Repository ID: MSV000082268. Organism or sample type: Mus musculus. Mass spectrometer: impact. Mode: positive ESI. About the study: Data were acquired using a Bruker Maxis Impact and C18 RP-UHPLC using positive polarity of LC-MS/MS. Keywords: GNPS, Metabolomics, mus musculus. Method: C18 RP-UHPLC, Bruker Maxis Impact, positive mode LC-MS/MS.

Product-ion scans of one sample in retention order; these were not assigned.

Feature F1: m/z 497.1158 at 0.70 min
1. peak(130.049, 10)
2. peak(136.060, 100)
3. peak(137.063, 11)
4. peak(177.031, 17)
5. peak(231.042, 8)
6. peak(261.124, 12)
7. peak(293.097, 9)
8. peak(348.071, 17)
9. peak(428.035, 8)
10. peak(437.151, 19)

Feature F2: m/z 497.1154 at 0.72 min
1. peak(130.049, 9)
2. peak(136.060, 100)
3. peak(137.062, 7)
4. peak(159.058, 5)
5. peak(177.031, 18)
6. peak(261.126, 10)
7. peak(293.097, 9)
8. peak(348.069, 16)
9. peak(428.035, 9)
10. peak(437.151, 16)

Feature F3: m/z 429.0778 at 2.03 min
1. peak(88.021, 9)
2. peak(130.049, 100)
3. peak(172.059, 21)
4. peak(191.047, 35)
5. peak(194.040, 14)
6. peak(259.073, 12)
7. peak(261.032, 20)
8. peak(267.038, 6)
9. peak(327.046, 9)
10. peak(375.065, 10)

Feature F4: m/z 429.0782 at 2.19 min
1. peak(88.019, 11)
2. peak(130.049, 100)
3. peak(172.058, 13)
4. peak(191.047, 37)
5. peak(194.042, 14)
6. peak(259.072, 13)
7. peak(261.031, 20)
8. peak(267.042, 10)
9. peak(327.048, 8)
10. peak(375.066, 25)

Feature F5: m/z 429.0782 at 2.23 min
1. peak(88.020, 13)
2. peak(130.048, 100)
3. peak(172.059, 19)
4. peak(191.047, 35)
5. peak(194.039, 10)
6. peak(259.075, 12)
7. peak(261.034, 23)
8. peak(267.042, 12)
9. peak(327.043, 8)
10. peak(375.067, 18)

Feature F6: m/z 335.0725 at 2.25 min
1. peak(84.043, 17)
2. peak(104.052, 21)
3. peak(116.068, 4)
4. peak(130.049, 17)
5. peak(136.073, 8)
6. peak(144.063, 100)
7. peak(145.068, 7)
8. peak(146.061, 12)
9. peak(150.062, 4)
10. peak(161.094, 11)

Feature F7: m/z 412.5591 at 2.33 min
1. peak(110.072, 5)
2. peak(130.048, 25)
3. peak(136.060, 100)
4. peak(136.928, 6)
5. peak(137.060, 9)
6. peak(190.963, 6)
7. peak(335.063, 19)
8. peak(359.065, 6)
9. peak(379.011, 6)
10. peak(397.020, 22)

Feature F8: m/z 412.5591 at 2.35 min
1. peak(130.048, 8)
2. peak(136.060, 100)
3. peak(136.932, 5)
4. peak(137.060, 9)
5. peak(154.941, 12)
6. peak(190.959, 5)
7. peak(299.042, 5)
8. peak(335.063, 14)
9. peak(359.067, 13)
10. peak(397.021, 18)

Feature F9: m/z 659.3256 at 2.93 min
1. peak(70.065, 7)
2. peak(133.059, 6)
3. peak(136.075, 8)
4. peak(213.085, 11)
5. peak(230.113, 100)
6. peak(231.116, 12)
7. peak(259.102, 7)
8. peak(388.144, 9)
9. peak(398.202, 7)
10. peak(459.184, 10)

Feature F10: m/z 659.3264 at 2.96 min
1. peak(136.074, 13)
2. peak(141.101, 14)
3. peak(169.097, 14)
4. peak(213.089, 14)
5. peak(230.113, 100)
6. peak(231.115, 14)
7. peak(240.132, 22)
8. peak(342.134, 13)
9. peak(459.176, 11)
10. peak(517.274, 11)

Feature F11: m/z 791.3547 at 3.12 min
1. peak(136.073, 59)
2. peak(245.072, 38)
3. peak(263.082, 43)
4. peak(349.156, 36)
5. peak(351.174, 33)
6. peak(448.225, 49)
7. peak(561.308, 33)
8. peak(562.268, 55)
9. peak(772.400, 100)
10. peak(773.407, 42)

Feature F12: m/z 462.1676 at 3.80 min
1. peak(86.095, 7)
2. peak(110.070, 12)
3. peak(120.081, 19)
4. peak(129.100, 13)
5. peak(133.086, 6)
6. peak(315.113, 11)
7. peak(432.162, 7)
8. peak(444.159, 18)
9. peak(446.163, 6)
10. peak(462.165, 100)

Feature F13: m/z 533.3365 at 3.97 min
1. peak(126.021, 93)
2. peak(148.002, 26)
3. peak(337.252, 85)
4. peak(338.254, 27)
5. peak(355.263, 42)
6. peak(462.267, 100)
7. peak(463.273, 46)
8. peak(480.278, 75)
9. peak(481.280, 21)
10. peak(518.224, 62)

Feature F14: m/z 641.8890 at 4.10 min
1. peak(86.095, 9)
2. peak(287.171, 5)
3. peak(298.177, 5)
4. peak(552.230, 100)
5. peak(553.233, 21)
6. peak(554.243, 11)
7. peak(570.241, 45)
8. peak(571.245, 11)
9. peak(572.240, 6)
10. peak(588.249, 9)

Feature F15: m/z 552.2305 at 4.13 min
1. peak(148.005, 3)
2. peak(184.072, 1)
3. peak(398.212, 1)
4. peak(411.251, 5)
5. peak(500.261, 1)
6. peak(518.256, 3)
7. peak(534.219, 7)
8. peak(535.229, 4)
9. peak(536.268, 3)
10. peak(552.230, 100)

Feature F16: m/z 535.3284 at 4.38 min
1. peak(148.003, 46)
2. peak(227.142, 14)
3. peak(319.243, 16)
4. peak(337.253, 49)
5. peak(338.256, 14)
6. peak(462.268, 100)
7. peak(463.268, 32)
8. peak(480.280, 36)
9. peak(484.245, 23)
10. peak(520.248, 16)

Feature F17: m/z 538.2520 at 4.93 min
1. peak(502.232, 10)
2. peak(520.241, 14)
3. peak(521.246, 4)
4. peak(522.281, 3)
5. peak(538.251, 100)

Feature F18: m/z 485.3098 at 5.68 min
1. peak(483.293, 13)
2. peak(485.309, 100)

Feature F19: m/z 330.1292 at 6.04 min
1. peak(105.032, 28)
2. peak(136.931, 23)
3. peak(149.058, 100)
4. peak(154.941, 23)
5. peak(172.952, 19)
6. peak(190.964, 14)
7. peak(210.968, 6)
8. peak(228.977, 7)
9. peak(298.982, 6)
10. peak(316.995, 12)

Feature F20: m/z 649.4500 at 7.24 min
1. peak(321.243, 5)
2. peak(371.188, 7)
3. peak(649.453, 100)

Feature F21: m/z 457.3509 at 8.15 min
1. peak(455.336, 14)
2. peak(457.352, 100)

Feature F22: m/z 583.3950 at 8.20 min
1. peak(175.132, 3)
2. peak(389.253, 2)
3. peak(505.340, 4)
4. peak(580.379, 5)
5. peak(583.395, 100)

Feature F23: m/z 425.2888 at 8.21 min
1. peak(325.218, 10)
2. peak(326.218, 4)
3. peak(425.289, 100)

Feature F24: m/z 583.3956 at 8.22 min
1. peak(117.090, 3)
2. peak(157.119, 4)
3. peak(389.260, 5)
4. peak(447.297, 8)
5. peak(505.344, 3)
6. peak(580.388, 4)
7. peak(583.395, 100)

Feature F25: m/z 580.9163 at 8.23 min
1. peak(389.248, 95)
2. peak(505.337, 100)

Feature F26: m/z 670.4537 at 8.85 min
1. peak(117.091, 5)
2. peak(389.258, 5)
3. peak(447.286, 5)
4. peak(505.333, 4)
5. peak(670.456, 100)

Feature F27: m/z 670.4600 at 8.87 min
1. peak(117.088, 3)
2. peak(283.261, 4)
3. peak(447.298, 4)
4. peak(670.459, 100)

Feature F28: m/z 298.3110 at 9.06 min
1. peak(254.292, 5)
2. peak(298.310, 100)

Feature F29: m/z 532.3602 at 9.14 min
1. peak(529.379, 5)
2. peak(530.500, 5)
3. peak(532.360, 100)

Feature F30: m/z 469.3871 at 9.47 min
1. peak(466.539, 14)
2. peak(467.542, 9)
3. peak(469.388, 100)

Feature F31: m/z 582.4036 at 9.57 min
1. peak(582.400, 100)

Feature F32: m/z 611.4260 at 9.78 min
1. peak(611.426, 100)

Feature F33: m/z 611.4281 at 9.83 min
1. peak(609.369, 5)
2. peak(611.425, 100)

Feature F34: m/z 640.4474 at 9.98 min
1. peak(283.264, 3)
2. peak(640.446, 100)

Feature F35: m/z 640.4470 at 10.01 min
1. peak(640.447, 100)
2. peak(640.946, 83)

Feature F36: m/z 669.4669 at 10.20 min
1. peak(145.048, 6)
2. peak(669.466, 100)

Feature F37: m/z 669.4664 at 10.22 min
1. peak(173.155, 5)
2. peak(669.465, 100)
